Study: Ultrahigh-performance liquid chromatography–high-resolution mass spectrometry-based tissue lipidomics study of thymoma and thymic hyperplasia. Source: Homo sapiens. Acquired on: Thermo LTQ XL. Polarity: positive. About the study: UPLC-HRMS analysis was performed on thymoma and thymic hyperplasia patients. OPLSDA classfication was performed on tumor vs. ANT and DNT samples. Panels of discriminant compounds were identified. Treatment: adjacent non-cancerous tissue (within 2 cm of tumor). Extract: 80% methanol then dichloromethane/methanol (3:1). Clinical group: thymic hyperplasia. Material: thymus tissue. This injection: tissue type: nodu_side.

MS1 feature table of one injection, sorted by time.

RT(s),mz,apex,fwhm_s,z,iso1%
37,460.222,1.5e4,5,-,-
37,460.216,1.5e4,9,-,-
37,460.312,1.3e4,6,-,-
37,504.292,1.3e4,8,-,-
37,460.326,1.3e4,9,-,-
37,433.223,1.1e4,5,-,-
37,851.394,1.0e4,6,-,-
37,277.226,7.7e3,6,-,-
37,296.242,7.1e3,5,-,-
37,198.760,6.7e3,15,-,-
37,198.744,6.7e3,12,-,-
37,254.211,6.2e3,5,-,-
38,196.865,3.6e4,8,-,-
38,198.752,2.5e4,9,-,-
38,108.060,2.0e4,7,-,-
38,488.308,1.6e4,5,-,-
38,474.282,1.4e4,10,-,-
38,252.216,1.1e4,7,-,-
38,312.300,1.1e4,12,-,-
38,704.469,1.0e4,6,-,-
38,450.376,8.7e3,6,-,-
38,615.521,8.4e3,6,-,-
38,632.252,8.0e3,7,-,-
38,315.313,7.1e3,4,-,-
39,196.867,3.4e4,11,-,-
39,275.282,3.1e4,6,-,-
39,461.256,1.9e4,8,-,-
39,483.246,1.7e4,8,-,-
39,115.068,1.5e4,9,-,-
39,384.310,8.5e3,9,-,-
39,135.077,7.7e3,7,-,-
39,502.278,7.3e3,8,-,-
39,256.255,6.6e3,7,-,-
39,755.226,5.7e3,10,-,-
39,320.974,5.4e3,7,-,-
39,242.241,5.3e3,9,-,-
39,154.505,4.8e3,5,-,-
40,432.253,5.3e4,6,1,26
40,244.263,2.7e4,6,-,-
40,318.278,2.2e4,7,-,-
40,432.269,2.2e4,4,-,-
40,432.204,1.8e4,6,-,-
40,267.243,1.7e4,6,-,-
40,269.165,1.7e4,4,-,-
40,478.318,1.5e4,5,1,51
40,555.523,1.4e4,4,-,-
40,486.282,1.4e4,7,-,-
40,429.180,1.2e4,9,-,-
40,147.112,1.0e4,14,-,-
40,432.181,1.0e4,5,-,-
40,214.253,9.9e3,4,-,-
40,621.272,9.8e3,9,-,-
40,119.082,9.0e3,5,-,-
40,529.324,9.0e3,8,-,-
40,196.947,7.0e3,14,-,-
40,378.999,6.3e3,13,-,-
40,235.190,5.6e3,7,-,-
40,524.463,5.2e3,10,-,-
41,437.173,3.9e4,5,-,-
41,274.256,3.8e4,8,-,-
41,274.246,3.2e4,5,-,-
41,460.237,2.4e4,7,1,27
41,273.493,2.4e4,13,-,-
41,318.321,2.2e4,8,-,-
41,460.306,2.2e4,8,-,-
41,432.215,2.0e4,8,-,-
41,460.230,1.7e4,8,-,-
41,460.331,1.3e4,6,-,-
41,794.994,1.3e4,9,-,-
41,198.747,1.2e4,10,-,-
41,180.080,1.2e4,5,-,-
41,494.381,1.1e4,5,-,-
41,416.221,1.1e4,9,-,-
41,196.787,8.5e3,12,-,-
41,446.252,7.7e3,5,-,-
41,189.097,7.5e3,12,-,-
41,242.237,4.9e3,5,-,-
41,190.746,4.2e3,16,-,-
41,1111.651,4.1e3,8,-,-
42,288.289,4.9e4,5,1,18
42,316.284,4.1e4,5,-,-
42,304.299,3.9e4,4,1,28
42,785.503,6.4e3,5,-,-
43,530.231,2.8e4,6,1,44
43,686.459,1.6e4,4,-,-
43,294.242,1.5e4,4,-,-
43,386.325,9.0e3,8,-,-
43,414.283,8.7e3,9,-,-
43,151.035,8.0e3,17,-,-
43,382.257,7.6e3,5,-,-
43,343.294,7.1e3,5,-,-
44,280.248,3.9e4,5,-,-
44,145.169,3.1e4,9,-,-
44,716.507,3.0e4,5,1,46
44,434.382,2.9e4,5,1,19
44,322.237,2.3e4,5,-,-
44,308.278,2.3e4,5,-,-
44,411.356,1.9e4,8,-,-
44,332.119,1.8e4,5,-,-
44,760.531,1.3e4,5,-,-
44,139.122,1.2e4,9,-,-
44,286.237,9.2e3,16,-,-
44,429.365,6.5e3,7,-,-
45,220.112,5.0e4,5,-,-
45,294.206,4.0e4,5,-,-
45,619.161,2.5e4,6,1,34
45,664.158,2.4e4,6,1,26
45,616.173,1.2e4,4,-,-
45,218.175,9.5e3,5,-,-
45,708.283,8.1e3,5,-,-
45,324.273,8.0e3,5,-,-
45,752.512,7.8e3,4,-,-
45,646.147,6.6e3,6,-,-
45,635.156,6.3e3,6,-,-
45,388.340,4.6e3,5,-,-
45,143.154,4.2e3,7,-,-
46,130.158,5.9e4,8,-,-
46,206.096,4.6e4,5,-,-
46,678.210,2.0e4,7,1,50
46,442.314,1.9e4,6,-,-
46,478.385,1.3e4,5,-,-
46,664.460,1.0e4,5,-,-
46,184.180,1.0e4,10,-,-
46,280.263,9.6e3,7,-,-
46,708.485,8.1e3,4,-,-
46,369.318,7.0e3,8,-,-
46,706.204,5.7e3,5,-,-
46,333.289,5.2e3,6,-,-
46,182.103,3.2e3,7,-,-
46,796.538,2.9e3,4,-,-
47,500.274,4.0e4,5,1,24
47,328.356,2.7e4,5,-,-
47,366.299,2.2e4,9,1,25
47,272.295,1.5e4,6,-,-
47,532.382,1.2e4,5,-,-
47,620.433,1.1e4,4,-,-
47,346.312,1.1e4,6,-,-
47,518.321,9.5e3,6,-,-
47,344.315,8.8e3,8,-,-
47,286.274,7.1e3,5,-,-
47,397.257,6.9e3,6,-,-
47,528.407,6.6e3,7,-,-
47,638.326,4.5e3,4,-,-
47,443.671,4.4e3,5,-,-
47,194.059,3.1e3,5,-,-
48,111.091,4.6e4,10,-,-
48,115.122,4.3e4,9,-,-
48,167.012,2.2e4,11,-,-
48,522.412,2.1e4,5,1,31
48,205.085,2.0e4,5,-,-
48,576.407,8.1e3,6,-,-
48,328.321,7.9e3,5,-,-
48,298.180,5.9e3,4,-,-
48,126.054,5.0e3,7,-,-
48,316.320,4.5e4,6,1,14
48,568.337,3.4e4,5,1,31
48,395.362,3.4e4,6,1,17
48,332.294,3.2e4,6,1,22
48,398.361,2.1e4,5,-,-
48,407.136,1.9e4,5,-,-
48,360.346,1.7e4,4,-,-
48,434.168,1.7e4,5,-,-
48,476.275,1.7e4,7,1,32
48,396.272,1.5e4,7,-,-
48,408.133,1.4e4,5,-,-
48,358.330,1.3e4,5,-,-
48,400.166,1.2e4,4,-,-
48,297.082,8.7e3,5,-,-
48,440.356,8.0e3,4,-,-
48,347.304,7.5e3,6,-,-
48,484.381,7.4e3,4,-,-
48,468.306,7.2e3,5,-,-
48,348.289,6.9e3,8,-,-
48,596.253,6.5e3,4,-,-
48,214.089,6.1e3,8,-,-
48,388.393,5.5e3,6,-,-
48,138.054,5.4e3,8,-,-
49,415.388,6.9e4,4,1,15
49,413.372,4.7e4,8,1,27
49,372.346,3.1e4,6,1,23
49,343.331,2.1e4,7,1,23
49,417.403,1.9e4,5,-,-
49,799.324,1.6e4,6,1,67
49,322.273,1.3e4,5,-,-
49,369.347,1.2e4,7,-,-
49,377.003,8.9e3,4,-,-
49,321.148,8.4e3,5,-,-
49,588.474,8.0e3,4,-,-
50,379.247,6.3e4,6,1,15
50,368.315,3.7e4,10,-,-
50,494.322,3.4e4,5,1,18
50,1027.573,3.0e4,4,1,54
50,284.294,2.9e4,5,-,-
50,298.274,1.8e4,7,-,-
50,462.413,1.6e4,5,-,-
50,1045.619,1.5e4,4,-,-
50,524.272,1.5e4,6,-,-
50,390.320,1.5e4,5,-,-
50,530.178,1.4e4,8,-,-
50,530.146,1.3e4,6,-,-
50,506.417,1.3e4,5,-,-
50,590.423,9.8e3,6,-,-
50,530.137,9.5e3,4,-,-
50,634.449,9.0e3,4,-,-
50,512.143,6.0e3,4,-,-
51,342.372,5.5e4,6,1,25
51,284.331,5.4e4,5,1,15
51,979.576,4.8e4,6,1,57
51,570.353,3.3e4,6,1,33
51,324.289,3.2e4,5,1,18
51,350.304,3.1e4,7,-,-
51,308.279,2.4e4,6,-,-
51,572.254,2.3e4,6,-,-
51,1021.621,2.1e4,5,1,55
51,546.397,1.5e4,5,-,-
51,452.275,1.1e4,6,-,-
51,526.322,9.0e3,4,-,-
51,315.310,4.3e3,5,-,-
52,444.404,6.5e4,6,1,22
52,502.259,5.9e4,5,-,-
52,858.640,2.7e4,5,1,62
52,784.568,1.5e4,7,-,-
52,298.347,1.0e4,6,-,-
52,566.439,6.7e3,6,-,-
52,544.260,6.5e3,6,-,-
52,241.410,4.9e3,9,-,-
53,1004.619,5.8e4,4,1,62
53,1012.440,4.9e4,4,1,57
53,196.871,3.4e4,11,-,-
53,1028.617,1.8e4,5,1,66
53,732.544,8.5e3,5,-,-
53,594.471,8.2e3,5,-,-
54,840.631,6.5e4,5,1,52
54,962.572,3.7e4,4,1,65
54,987.570,3.1e4,5,-,-
54,1014.624,3.0e4,4,1,55
54,573.387,1.8e4,6,-,-
54,191.142,1.4e4,6,-,-
54,786.584,1.3e4,7,-,-
54,1012.587,1.2e4,4,-,-
54,129.012,1.1e4,5,-,-
54,548.254,9.0e3,6,-,-
54,414.320,8.6e3,5,-,-
54,458.347,8.4e3,5,-,-
54,352.305,8.4e3,12,-,-
54,337.200,8.3e3,5,-,-
54,351.308,7.8e3,7,-,-
54,576.329,7.6e3,6,-,-
54,415.201,7.5e3,12,-,-
54,524.663,6.4e3,7,-,-
54,500.278,6.0e3,5,-,-
54,406.213,5.4e3,9,-,-
54,198.764,4.7e3,6,-,-
55,503.335,6.5e4,7,-,-
55,286.310,6.1e4,6,1,20
55,531.364,4.9e4,5,-,-
55,556.439,3.4e4,6,1,34
55,600.465,3.3e4,4,-,-
55,283.741,3.0e4,5,-,-
55,125.580,2.9e4,4,-,-
55,770.589,2.9e4,5,1,42
55,132.588,2.2e4,7,-,-
55,644.490,2.1e4,6,-,-
55,198.754,1.9e4,11,-,-
55,149.093,1.6e4,4,-,-
55,125.831,1.1e4,4,-,-
55,484.362,8.2e3,5,-,-
55,196.950,7.4e3,7,-,-
55,1006.591,6.4e3,5,-,-
55,556.342,5.0e3,12,-,-
56,838.617,5.3e4,4,1,38
56,512.413,5.2e4,6,1,30
56,196.869,4.0e4,5,-,-
56,553.324,3.7e4,5,1,26
56,198.752,2.6e4,8,-,-
56,820.605,2.5e4,4,1,63
56,526.409,1.9e4,4,-,-
56,795.003,1.6e4,8,-,-
56,371.362,1.4e4,11,-,-
56,370.294,1.3e4,4,-,-
56,702.531,1.3e4,5,-,-
56,758.553,1.3e4,10,1,71
56,556.360,1.2e4,8,-,-
56,599.402,1.1e4,7,-,-
56,524.296,1.1e4,7,-,-
56,543.339,9.7e3,8,-,-
56,595.371,8.9e3,4,-,-
56,196.790,8.8e3,6,-,-
56,402.384,8.4e3,8,-,-
56,132.839,8.1e3,6,-,-
56,555.250,7.5e3,5,-,-
56,916.517,6.6e3,6,1,73
56,689.523,5.6e3,5,-,-
57,836.600,4.9e4,5,1,81
57,572.368,3.7e4,5,1,37
57,353.351,2.7e4,5,-,-
57,881.658,8.6e3,4,-,-
58,1006.633,3.5e4,5,1,85
58,658.506,1.8e4,5,-,-
58,486.279,1.5e4,7,-,-
58,516.330,1.2e4,9,-,-
58,427.424,9.0e3,5,-,-
58,326.305,3.9e4,6,1,24
58,614.481,2.5e4,6,1,36
58,278.247,2.1e4,6,-,-
58,425.409,1.7e4,6,-,-
58,452.392,1.7e4,6,-,-
58,810.584,1.1e4,4,-,-
58,374.302,1.0e4,6,-,-
58,550.269,7.2e3,7,-,-
58,702.490,6.6e3,6,-,-
58,283.018,4.9e3,18,-,-
59,526.430,5.8e4,5,1,28
59,408.367,5.8e4,5,1,12
59,570.455,5.0e4,6,1,18
59,312.325,2.4e4,8,-,-
59,513.385,1.7e4,4,-,-
59,468.328,9.5e3,4,-,-
59,363.309,6.8e3,5,-,-
59,323.305,5.5e3,4,-,-
59,348.289,5.0e3,5,-,-
59,450.317,4.6e3,4,-,-
59,228.149,4.5e3,12,-,-
59,527.294,3.9e3,6,-,-
60,548.368,2.7e4,6,1,28
60,508.434,2.7e4,5,1,34
60,429.403,2.2e4,16,1,30
60,463.376,1.5e4,5,-,-
60,370.403,7.8e3,4,-,-
60,959.605,7.7e3,5,-,-
60,368.314,4.0e3,6,-,-
61,350.304,3.7e4,6,1,17
61,322.273,2.3e4,4,-,-
61,319.284,1.6e4,5,-,-
61,312.362,1.3e4,5,-,-
61,510.319,1.3e4,5,-,-
61,305.247,1.0e4,5,-,-
61,390.311,9.9e3,4,-,-
61,435.370,9.2e3,5,-,-
61,312.016,4.1e3,12,-,-
61,314.268,4.1e3,9,-,-
61,254.247,3.7e3,4,-,-
61,424.304,3.2e3,11,-,-
62,401.408,2.5e4,5,1,28
62,506.321,2.3e4,6,1,20
62,275.258,1.8e4,5,-,-
62,466.408,1.2e4,5,-,-
62,338.341,8.1e3,7,-,-
62,842.646,7.0e3,5,1,71
62,187.039,6.0e3,5,-,-
62,965.612,4.0e3,7,-,-
62,403.352,3.3e3,9,-,-
63,320.315,3.2e4,5,-,-
63,548.311,1.4e4,5,1,29
63,760.576,7.8e3,6,-,-
63,520.280,7.7e3,5,1,38
63,240.180,4.7e3,13,-,-
63,377.324,3.3e3,6,-,-
63,489.259,3.0e3,6,-,-
64,467.278,6.5e4,6,1,18
64,484.304,5.6e4,6,-,-
64,578.475,5.3e4,5,1,26
64,297.290,2.6e4,6,-,-
64,559.517,2.2e4,5,1,35
64,422.382,2.0e4,6,1,20
64,103.111,1.6e4,67,-,-
64,672.522,9.2e3,8,1,31
64,716.549,5.6e3,8,1,43
65,350.326,5.3e4,5,1,14
65,325.320,2.1e4,7,1,11
65,537.146,1.4e4,5,1,35
65,482.358,1.3e4,5,-,-
65,628.496,1.2e4,7,-,-
65,371.100,9.5e3,5,-,-
65,429.366,7.3e3,8,-,-
65,408.292,6.3e3,5,-,-
65,526.311,6.2e3,7,-,-
65,711.501,5.8e3,5,-,-
65,333.299,5.2e3,5,-,-
65,414.392,4.2e3,5,-,-
65,438.296,3.7e3,5,-,-
65,456.287,3.3e3,5,-,-
65,734.016,2.9e3,5,-,-
66,314.341,5.3e4,5,1,11
66,378.356,3.2e4,5,1,13
66,172.115,1.6e4,4,-,-
66,377.210,1.5e4,4,-,-
66,584.470,1.4e4,9,1,34
66,508.374,1.1e4,6,-,-
66,510.353,7.4e3,9,-,-
66,221.060,4.9e3,16,-,-
66,540.366,4.5e3,6,-,-
66,298.346,3.9e3,5,-,-
67,336.325,5.4e4,5,1,15
67,130.158,2.3e4,15,-,-
67,540.445,1.9e4,8,1,31
67,428.371,6.9e3,6,-,-
67,334.331,6.2e3,5,-,-
67,306.299,5.8e3,4,-,-
67,306.278,3.8e3,10,-,-
